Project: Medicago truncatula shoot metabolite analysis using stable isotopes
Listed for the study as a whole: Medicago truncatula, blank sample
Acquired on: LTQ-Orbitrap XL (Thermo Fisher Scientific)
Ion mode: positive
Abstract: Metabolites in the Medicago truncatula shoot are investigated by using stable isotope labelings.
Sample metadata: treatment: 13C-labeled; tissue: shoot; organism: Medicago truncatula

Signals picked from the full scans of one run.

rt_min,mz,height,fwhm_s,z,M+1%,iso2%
31.47,484.246,2.6e5,11,-,-,-
31.47,480.233,1.8e5,11,-,-,-
31.47,473.271,1.6e5,11,-,-,-
31.47,660.375,1.4e5,11,-,-,-
31.47,659.371,1.2e5,11,-,-,-
31.47,370.189,1.2e5,8,-,-,-
31.51,658.368,1.3e5,11,-,-,-
31.70,957.507,3.9e5,8,1,51,17
31.76,220.585,1.9e5,14,-,-,-
31.76,498.205,1.3e5,14,-,-,-
31.76,499.208,1.2e5,14,-,-,-
31.78,479.230,6.1e5,10,2,41,-
31.78,936.534,5.3e5,6,1,89,67
31.78,115.112,5.2e5,10,1,8,-
31.78,935.531,4.5e5,6,-,-,-
31.78,352.178,4.1e5,10,-,-,-
31.78,353.182,3.8e5,10,-,-,-
31.78,934.528,3.8e5,6,-,-,-
31.78,205.180,3.6e5,10,1,14,-
31.78,351.175,3.3e5,10,-,-,-
31.78,472.267,3.1e5,10,-,-,-
31.78,371.193,2.8e5,10,-,-,-
31.78,370.189,2.8e5,10,-,-,-
31.78,933.524,2.6e5,6,-,-,-
31.78,354.185,2.3e5,10,-,-,-
31.78,369.186,2.2e5,10,-,-,-
31.78,506.319,2.1e5,10,-,-,-
31.78,350.172,2.1e5,10,-,-,-
31.78,221.086,1.9e5,10,-,-,-
31.78,505.315,1.9e5,10,-,-,-
31.78,256.084,1.7e5,10,-,-,-
31.78,932.521,1.6e5,8,-,-,-
31.78,257.088,1.6e5,10,-,-,-
31.78,504.312,1.6e5,10,-,-,-
31.78,372.196,1.5e5,10,-,-,-
31.78,310.131,1.5e5,10,-,-,-
31.78,939.484,1.5e5,6,1,90,95
31.78,328.142,1.5e5,10,-,-,-
31.78,334.168,1.4e5,10,-,-,-
31.78,220.083,1.4e5,12,-,-,-
31.78,335.171,1.4e5,10,-,-,-
31.78,311.135,1.4e5,10,-,-,-
31.78,368.182,1.4e5,10,-,-,-
31.78,329.145,1.3e5,10,-,-,-
31.78,255.081,1.3e5,10,-,-,-
31.78,471.264,1.2e5,10,-,-,-
31.78,309.128,1.2e5,10,-,-,-
31.78,507.322,1.2e5,10,1,17,-
32.02,474.264,2.1e5,12,1,12,-
32.02,454.247,2.1e5,12,-,-,-
32.02,455.250,2.0e5,12,-,-,-
32.02,522.314,1.7e5,12,-,-,-
32.02,217.180,1.7e5,12,-,-,-
32.02,521.310,1.6e5,12,-,-,-
32.05,488.281,5.0e5,12,-,-,-
32.05,491.291,5.0e5,12,1,10,-
32.05,473.261,3.3e5,12,-,-,-
32.05,472.257,3.1e5,12,-,-,-
32.05,487.277,2.5e5,12,-,-,-
32.05,471.254,2.2e5,12,-,-,-
32.05,494.239,1.9e5,12,-,-,-
32.05,495.243,1.9e5,12,-,-,-
32.05,453.243,1.3e5,12,-,-,-
32.05,456.254,1.3e5,12,-,-,-
32.05,496.246,1.2e5,12,-,-,-
32.09,125.986,1.8e5,44,-,-,-
32.13,167.013,2.9e5,46,1,6,-
32.29,476.281,6.0e5,12,-,-,-
32.29,479.291,4.6e5,9,1,9,-
32.29,475.277,3.7e5,9,-,-,-
32.29,474.274,2.0e5,9,-,-,-
32.29,482.240,1.3e5,9,-,-,-
32.33,244.191,2.1e5,12,1,16,-
32.33,1083.539,1.9e5,12,1,62,20
32.41,489.284,4.3e5,13,-,-,-
32.45,491.291,3.4e5,9,-,-,-
32.45,488.281,2.6e5,7,-,-,-
32.45,473.261,2.5e5,9,-,-,-
32.45,472.257,2.3e5,9,-,-,-
32.45,455.250,1.6e5,9,-,-,-
32.45,474.264,1.5e5,9,-,-,-
32.45,454.247,1.4e5,9,-,-,-
32.45,471.254,1.4e5,9,-,-,-
32.52,436.255,1.4e5,11,1,26,-
32.57,228.094,1.8e5,15,-,-,-
32.59,519.331,6.5e5,11,-,-,-
32.59,968.519,4.3e5,8,-,-,-
32.59,518.328,4.2e5,11,-,-,-
32.59,960.553,3.9e5,8,-,-,-
32.59,967.516,3.8e5,8,-,-,-
32.59,521.338,3.7e5,11,1,13,-
32.59,486.283,3.6e5,11,-,-,-
32.59,966.513,3.4e5,8,2,59,-
32.59,517.325,2.3e5,11,-,-,-
32.59,728.877,2.1e5,8,2,124,-
32.59,256.085,1.9e5,11,-,-,-
32.59,257.088,1.8e5,11,-,-,-
32.59,959.550,1.8e5,8,-,-,-
32.59,511.162,1.8e5,8,-,-,-
32.59,485.280,1.7e5,11,-,-,-
32.59,494.155,1.6e5,8,-,-,-
32.59,512.165,1.5e5,8,-,-,-
32.59,255.081,1.5e5,11,-,-,-
32.59,728.375,1.5e5,9,-,-,-
32.59,510.159,1.4e5,8,-,-,-
32.59,968.018,1.3e5,8,1,38,-
32.59,786.312,1.2e5,11,-,-,-
32.59,516.321,1.2e5,11,-,-,-
32.62,961.556,6.3e5,8,-,-,-
32.62,520.335,6.2e5,11,-,-,-
32.62,969.522,4.3e5,8,1,92,74
32.62,213.559,1.7e5,15,-,-,-
32.62,493.749,1.5e5,11,1,53,-
32.62,214.061,1.4e5,15,-,-,-
32.62,785.308,1.3e5,11,-,-,-
32.62,213.057,1.2e5,13,-,-,-
32.64,227.593,1.9e5,15,-,-,-
32.64,513.224,1.8e5,15,1,53,-
32.64,227.091,1.4e5,15,-,-,-
32.64,511.217,1.2e5,15,-,-,-
32.67,512.221,1.8e5,15,-,-,-
32.84,489.284,1.3e5,9,-,-,-
32.92,362.218,1.4e5,29,1,15,-
33.16,795.454,1.3e5,11,1,59,38
33.20,579.324,6.4e5,11,-,-,-
33.20,601.306,6.3e5,11,-,-,-
33.20,580.327,5.5e5,11,1,14,-
33.20,600.302,5.4e5,11,-,-,-
33.20,578.321,5.3e5,11,-,-,-
33.20,602.309,5.3e5,11,1,18,-
33.20,593.340,4.6e5,11,-,-,-
33.20,577.317,3.3e5,11,-,-,-
33.20,599.299,3.2e5,11,-,-,-
33.20,309.641,2.2e5,11,-,-,-
33.20,309.139,2.2e5,11,-,-,-
33.20,592.337,1.7e5,11,-,-,-
33.20,308.637,1.7e5,11,-,-,-
33.20,598.296,1.4e5,11,-,-,-
33.20,576.314,1.4e5,11,-,-,-
33.20,239.077,1.2e5,11,-,-,-
33.47,493.306,6.5e5,12,1,11,-
33.47,489.293,4.4e5,12,-,-,-
33.47,496.255,2.8e5,12,-,-,-
33.47,497.258,2.7e5,12,-,-,-
33.47,488.290,2.0e5,12,-,-,-
33.47,495.252,2.0e5,12,-,-,-
33.47,498.262,1.8e5,9,-,-,-
33.59,583.841,1.7e5,14,2,111,-
33.59,1109.683,1.3e5,12,1,107,104
33.63,1083.687,5.1e5,12,-,-,-
33.63,1045.560,3.4e5,12,1,67,37
33.63,1082.684,3.0e5,12,-,-,-
33.63,1081.681,1.9e5,12,-,-,-
33.63,1048.570,1.6e5,12,1,46,17
33.63,1080.677,1.2e5,12,-,-,-
33.67,332.339,3.6e5,9,-,-,-
33.67,331.335,3.4e5,9,-,-,-
33.67,330.332,3.0e5,9,-,-,-
33.67,316.285,2.2e5,9,-,-,-
33.67,333.342,2.2e5,9,1,34,-
33.67,329.329,2.1e5,9,-,-,-
33.67,328.325,1.3e5,9,-,-,-
33.79,350.218,2.0e5,30,1,19,-
33.82,596.351,1.5e5,9,-,-,-
33.82,595.347,1.2e5,12,-,-,-
33.90,978.645,5.9e5,11,-,-,-
33.90,977.642,3.9e5,11,-,-,-
33.90,976.639,2.5e5,11,-,-,-
33.90,1004.641,2.4e5,11,1,98,95
33.90,531.822,1.8e5,14,2,102,-
33.90,1003.638,1.8e5,11,-,-,-
33.90,109.407,1.7e5,11,-,-,-
33.90,109.296,1.7e5,11,-,-,-
33.90,109.519,1.6e5,11,3,22,-
33.90,1002.635,1.5e5,11,-,-,-
33.90,109.185,1.4e5,11,-,-,-
33.90,975.636,1.4e5,11,-,-,-
33.90,531.320,1.4e5,14,-,-,-
33.90,109.630,1.3e5,11,-,-,-
33.90,530.818,1.2e5,16,-,-,-
33.98,491.300,6.2e5,12,-,-,-
33.98,492.303,5.6e5,12,-,-,-
33.98,490.296,4.3e5,12,-,-,-
33.98,493.306,3.4e5,12,1,10,-
33.98,489.293,2.2e5,12,-,-,-
33.98,496.255,1.5e5,12,-,-,-
33.98,497.259,1.4e5,12,-,-,-
34.17,696.397,3.3e5,12,1,39,-
34.17,679.370,3.1e5,12,1,35,8
34.17,701.352,2.1e5,12,1,39,-
34.17,379.675,1.9e5,12,2,46,-
34.21,457.332,4.2e5,12,1,31,6
34.21,503.338,4.2e5,12,1,32,6
34.21,228.269,3.6e5,9,1,18,-
34.21,408.260,1.3e5,106,-,-,-
34.25,102.034,3.2e5,87,-,-,-
34.41,1088.704,2.7e5,12,1,100,82
34.41,1087.701,2.4e5,12,-,-,-
34.41,1086.698,2.1e5,12,-,-,-
34.41,1085.694,1.6e5,12,-,-,-
